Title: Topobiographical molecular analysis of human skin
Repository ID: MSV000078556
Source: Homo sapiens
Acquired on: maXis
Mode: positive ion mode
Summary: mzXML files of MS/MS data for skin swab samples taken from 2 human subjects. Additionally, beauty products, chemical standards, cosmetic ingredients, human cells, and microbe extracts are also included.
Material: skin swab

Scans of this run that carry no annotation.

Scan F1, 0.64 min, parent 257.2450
mz,intensity
257.245,100
163.075,19
109.098,7
255.275,7
111.086,7
232.031,7
255.231,7
167.145,6
169.099,6
213.051,6
103.073,6
136.969,6
168.025,6
173.148,6
181.157,6
209.074,6
171.129,6
197.077,6
105.030,5
117.088,5
145.015,5
159.131,5
225.090,5
203.126,5
219.214,5
183.978,5
185.053,5
199.092,5

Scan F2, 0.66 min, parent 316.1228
mz,intensity
149.060,100
105.033,18
150.063,17
277.081,5
128.060,4

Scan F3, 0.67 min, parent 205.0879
mz,intensity
188.069,100
146.059,20
118.064,15
189.072,14
119.065,13
143.068,13
132.080,12
117.052,11
132.103,11
170.057,11
185.126,9
122.991,7
131.066,6
145.929,6
160.076,6
181.956,6
105.033,6
116.940,6
149.017,6
153.098,6
124.043,6
176.061,6
187.038,6
145.085,6
184.993,6
186.957,6
115.055,5
126.954,5

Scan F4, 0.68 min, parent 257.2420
mz,intensity
103.075,100
219.210,77
163.074,71
153.131,61
213.927,53
123.079,48
214.004,48
205.192,47
195.099,45
153.051,44
188.013,44
209.051,44
211.106,44
121.106,42
123.112,42
247.055,42
101.055,40
240.121,40
160.907,37
178.999,37
222.083,37
245.078,37
129.091,35
144.036,35
155.139,35
243.139,35
249.050,35
164.081,34

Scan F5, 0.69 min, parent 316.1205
mz,intensity
149.059,100
105.033,35
150.064,11
314.154,6
257.073,4
281.103,4

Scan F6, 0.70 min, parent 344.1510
mz,intensity
163.075,100
105.034,51
164.077,20
106.033,7

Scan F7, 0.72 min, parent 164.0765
mz,intensity
120.080,100
105.033,35
103.054,22
164.079,18
139.977,13
107.050,12
149.059,11
139.022,9
121.080,8
108.045,7
121.065,7
131.049,7
106.040,7
127.964,7
139.078,7
122.036,7
118.944,6
125.994,6
148.070,6
91.049,6
109.052,5
110.977,5
118.065,5
140.024,5
159.071,5
162.093,4

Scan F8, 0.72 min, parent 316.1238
mz,intensity
149.059,100
105.034,20
150.061,10
158.120,4
100.987,4
120.091,4
157.085,4
197.105,4

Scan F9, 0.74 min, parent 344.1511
mz,intensity
163.075,100
105.033,25
164.078,19
183.099,6

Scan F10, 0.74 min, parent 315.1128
mz,intensity
149.059,100
105.033,25
150.060,11
157.083,5
183.073,4

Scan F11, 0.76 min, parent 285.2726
mz,intensity
149.131,100
225.107,87
247.239,85
103.079,76
167.150,67
283.156,61
137.062,59
163.078,59
180.070,59
205.206,59
266.040,57
111.115,54
157.086,54
171.173,54
268.198,54
95.085,52
117.030,52
121.098,52
211.115,52
223.098,50
191.188,48
225.083,48
239.049,48
245.184,48
159.144,46
243.236,46
111.086,43
131.104,43

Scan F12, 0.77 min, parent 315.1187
mz,intensity
149.059,100
105.033,17
150.063,15
151.063,6
157.083,5
251.080,5

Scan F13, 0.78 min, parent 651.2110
mz,intensity
337.103,100
338.104,26
339.108,10
149.063,7
105.029,6
602.002,5
366.140,5
218.945,5
340.049,5
365.132,4
188.072,4
277.143,4
306.161,4
495.163,4

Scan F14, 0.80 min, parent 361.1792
mz,intensity
163.074,100
105.033,33
164.078,14
106.034,6
209.057,6
165.078,4

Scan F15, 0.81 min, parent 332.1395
mz,intensity
149.059,100
105.034,26
150.065,17
106.036,8
127.113,6
149.087,6
172.051,5
209.057,5
261.099,4
274.064,4
96.939,4
203.044,4
274.021,4
142.938,4
175.034,4
211.019,4
271.133,4
310.903,4

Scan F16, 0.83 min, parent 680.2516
mz,intensity
365.135,100
337.105,27
366.137,25
338.106,17
368.155,6
618.543,5
249.059,4

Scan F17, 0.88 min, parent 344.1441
mz,intensity
163.075,100
105.033,57
164.077,24
106.038,9
301.107,7
183.098,6
258.078,6
165.086,6
196.943,5
185.161,5
320.063,5
185.077,5
272.861,5
134.085,4
168.172,4
202.079,4
302.015,4
140.981,4
324.192,4
327.195,4

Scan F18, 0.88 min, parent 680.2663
mz,intensity
365.135,100
337.103,66
366.138,30
338.106,23
367.129,6
266.972,6
339.104,6
309.275,5
496.128,4
303.145,4
339.038,4
557.529,4

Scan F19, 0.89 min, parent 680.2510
mz,intensity
365.134,100
337.103,71
366.138,22
338.110,16
367.132,7
340.108,7
200.078,6
395.263,5
368.152,5
205.100,4

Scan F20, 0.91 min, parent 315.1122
mz,intensity
149.060,100
105.033,49
150.063,15
106.034,10
313.098,6
128.987,6
297.094,6
263.088,5
116.071,5
281.093,5
157.081,5
187.997,5
109.064,5
203.098,5
211.025,5
225.041,5
184.137,4
185.077,4
273.936,4
95.086,4
224.966,4

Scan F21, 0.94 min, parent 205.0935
mz,intensity
188.070,100
146.061,19
189.075,11
118.065,10
159.091,7
115.053,6
144.081,6
170.059,6
130.065,5
147.065,4

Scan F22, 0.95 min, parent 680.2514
mz,intensity
365.135,100
337.104,43
366.138,17
338.108,11
199.027,6
367.143,5
367.190,4

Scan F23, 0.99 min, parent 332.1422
mz,intensity
149.058,100
105.034,49
150.063,24
171.098,9
272.963,7
106.034,6
117.056,6
209.063,6
218.049,6
132.085,6
213.987,6
137.062,6
220.038,6
167.070,5
315.128,5
296.077,5
252.093,5

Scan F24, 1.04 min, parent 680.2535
mz,intensity
365.134,100
337.102,49
366.138,28
338.105,18
367.140,6
338.994,5
366.196,4
292.860,4
467.026,4
563.562,4
568.515,4

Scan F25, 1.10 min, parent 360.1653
mz,intensity
163.075,100
105.032,53
164.078,19
177.089,6
272.005,6
341.209,6
269.143,6
105.002,5
181.045,5
343.154,5
83.020,5
262.064,5
205.092,5
253.076,5
106.035,4
146.064,4
160.990,4
197.072,4
159.069,4
331.213,4
201.108,4
213.152,4
250.089,4
316.057,4

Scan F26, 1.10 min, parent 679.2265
mz,intensity
365.136,100
337.103,51
338.107,27
366.139,25
150.065,8
367.138,6
405.170,5
476.982,5
339.141,4
635.158,4

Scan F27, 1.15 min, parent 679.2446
mz,intensity
365.136,100
337.103,44
366.138,20
338.104,14
339.105,6

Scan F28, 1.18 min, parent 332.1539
mz,intensity
149.059,100
105.033,31
150.062,13
171.099,8
236.089,8
137.062,8
291.901,7
148.082,6
297.193,6
213.156,6
287.078,6
318.099,6
183.105,6
212.057,6
106.035,6
302.108,6
314.172,6
199.036,5

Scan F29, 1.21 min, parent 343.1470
mz,intensity
163.074,100
105.033,55
164.079,15
106.036,12
183.099,9

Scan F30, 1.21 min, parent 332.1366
mz,intensity
149.059,100
105.033,34
150.061,18
245.047,13
235.088,7
280.197,7
115.002,6
191.018,6
198.985,6
107.041,6
118.043,6
172.106,6
211.005,6
211.063,6
106.034,6
248.128,6
280.124,6
170.028,6
189.077,6
263.069,6
159.101,5
292.945,5
313.084,5
178.996,5
208.021,5

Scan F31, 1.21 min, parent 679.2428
mz,intensity
365.135,100
337.106,47
366.141,23
338.108,9
367.140,5
339.110,5
196.076,5
363.182,5
538.849,5
591.125,5
288.018,4
224.996,4
337.225,4

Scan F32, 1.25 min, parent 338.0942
mz,intensity
120.078,100
239.232,69
275.049,69
171.106,67
183.102,67
312.191,57
98.956,55
181.077,55
261.057,55
287.202,50
122.978,48
161.045,48
199.069,48
316.881,48
97.104,45
223.897,45
228.060,45
239.055,45
267.082,45
297.025,45
322.104,45
323.244,45
249.031,40

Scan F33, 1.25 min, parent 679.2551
mz,intensity
365.134,100
337.104,83
366.136,20
338.103,10
339.113,7
652.044,5
264.991,4
411.114,4
530.991,4
162.979,4
205.096,4
364.711,4

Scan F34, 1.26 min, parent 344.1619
mz,intensity
163.075,100
105.033,40
106.038,11
183.099,8
164.078,8
225.100,5
195.087,4
341.282,4

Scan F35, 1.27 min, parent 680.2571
mz,intensity
365.136,100
337.103,47
366.137,16
338.106,7
213.984,4

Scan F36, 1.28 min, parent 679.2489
mz,intensity
365.135,100
337.103,43
366.139,22
338.104,21
367.140,10
303.034,4

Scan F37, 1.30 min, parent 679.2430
mz,intensity
365.133,100
337.103,54
366.139,24
338.104,12
367.147,7
513.472,4
172.876,4

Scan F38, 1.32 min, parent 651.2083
mz,intensity
337.103,100
338.104,29
365.139,10
210.883,5
149.056,4
449.092,4
181.155,4
308.143,4

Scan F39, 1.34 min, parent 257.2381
mz,intensity
248.084,100
103.075,91
179.012,82
179.926,69
125.103,67
230.052,64
237.221,64
255.228,62
173.038,60
204.111,60
247.956,58
232.062,56
134.994,53
159.139,53
224.046,53
255.189,53
226.119,51
237.092,51
97.072,49
123.121,49
173.153,49
198.010,49
205.083,49
214.965,49
240.163,49
248.203,49
97.098,47
135.114,47

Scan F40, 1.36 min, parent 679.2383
mz,intensity
365.134,100
337.103,43
366.137,25
338.107,15
367.139,6
318.149,4

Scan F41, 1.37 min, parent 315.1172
mz,intensity
149.059,100
105.033,35
150.062,18
106.037,4
135.010,4
236.181,4

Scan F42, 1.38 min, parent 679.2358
mz,intensity
365.135,100
337.105,83
366.139,41
338.109,16
274.967,8
367.142,8
105.034,8
178.011,7
132.005,6
335.183,6
114.104,6
337.177,6
130.977,6
163.073,5
186.891,5
364.122,5
547.132,5
566.133,5
139.996,5
365.189,5
566.885,5
601.538,5
588.952,5

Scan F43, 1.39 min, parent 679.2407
mz,intensity
365.135,100
337.103,60
366.140,26
338.107,8
543.525,5
367.139,5
262.044,4

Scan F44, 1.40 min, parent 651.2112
mz,intensity
337.102,100
338.108,17
339.108,11
239.061,5
537.894,5
105.035,4
143.104,4

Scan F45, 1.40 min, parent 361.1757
mz,intensity
163.075,100
164.077,25
105.033,19
106.036,12
165.085,8
277.955,5
321.113,5
195.125,4
232.041,4

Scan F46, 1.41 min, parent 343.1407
mz,intensity
163.075,100
105.033,34
183.099,14
164.078,12
106.037,7

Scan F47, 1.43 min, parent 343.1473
mz,intensity
163.074,100
105.033,48
183.099,15
164.079,7
106.034,5
165.080,5
246.971,4

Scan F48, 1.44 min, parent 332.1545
mz,intensity
149.060,100
105.033,31
150.063,14
106.035,12
171.102,9
183.096,6
195.048,5
293.211,5
151.092,5
191.144,5
148.881,5
199.179,5
127.144,4
143.102,4
151.063,4
198.066,4
268.162,4
304.195,4
166.924,4

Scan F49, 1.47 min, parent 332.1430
mz,intensity
149.059,100
105.032,33
150.061,13
106.035,9
215.998,5
279.116,5
122.034,5
219.054,5
167.066,5
171.089,5
305.087,5
129.021,4
323.097,4
155.027,4

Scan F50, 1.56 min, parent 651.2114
mz,intensity
337.104,100
338.106,24
339.109,12
492.763,7
149.058,6
418.382,6
517.883,6
569.696,6
441.991,6
457.073,6
233.086,5
247.142,5
249.043,5
281.003,5
399.213,5
493.549,5
307.101,5
307.149,5
365.143,5
442.096,5
560.141,5

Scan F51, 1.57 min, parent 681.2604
mz,intensity
365.135,100
337.104,42
366.136,19
338.107,11
297.125,5
339.106,5
285.866,5
239.071,4
